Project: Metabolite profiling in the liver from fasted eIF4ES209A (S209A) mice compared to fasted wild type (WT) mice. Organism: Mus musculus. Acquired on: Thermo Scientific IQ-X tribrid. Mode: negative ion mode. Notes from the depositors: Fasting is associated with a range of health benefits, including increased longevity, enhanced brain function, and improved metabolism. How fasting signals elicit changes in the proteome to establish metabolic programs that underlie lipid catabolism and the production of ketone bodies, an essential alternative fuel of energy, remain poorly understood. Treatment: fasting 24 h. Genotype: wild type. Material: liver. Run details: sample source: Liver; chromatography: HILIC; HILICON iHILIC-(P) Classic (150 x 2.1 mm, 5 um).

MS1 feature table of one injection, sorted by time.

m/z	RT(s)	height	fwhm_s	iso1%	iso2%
202.072	234	2.4e4	12	-	-
210.044	234	1.4e4	11	-	-
288.120	234	1.3e4	17	-	-
522.196	234	1.3e4	8	-	-
291.075	234	8.3e3	8	-	-
223.039	235	1.0e5	11	-	-
255.099	235	7.0e4	11	11	-
199.038	235	6.5e4	9	-	-
296.617	235	1.5e4	11	29	-
123.056	235	1.3e4	29	-	-
149.046	237	1.3e5	11	6	-
139.051	237	1.9e4	12	-	-
153.002	237	1.6e4	6	-	-
298.104	237	1.4e4	9	-	-
108.423	237	1.1e4	28	-	-
107.923	239	4.9e4	12	-	-
152.005	239	3.8e4	11	-	-
79.957	239	2.9e4	12	-	-
112.040	239	2.7e4	17	-	-
152.009	239	2.0e4	9	-	-
106.981	239	2.0e4	9	-	-
113.072	239	1.5e4	11	-	-
163.018	239	1.5e4	22	-	-
184.073	240	7.0e4	12	9	-
75.009	240	4.7e4	17	-	-
157.062	240	4.3e4	12	-	-
173.009	240	1.5e4	14	-	-
363.090	240	1.3e4	11	-	-
112.999	240	9.2e3	22	-	-
146.912	240	8.8e3	9	-	-
107.061	242	3.6e4	11	-	-
117.056	242	3.5e4	14	-	-
219.068	242	9.7e3	6	-	-
148.062	243	3.3e4	12	-	-
427.158	243	2.2e4	8	-	-
126.996	243	1.7e4	11	-	-
235.082	245	1.4e5	9	11	-
112.986	245	1.3e5	50	-	-
114.936	245	1.1e5	16	-	-
215.129	245	8.1e4	12	13	-
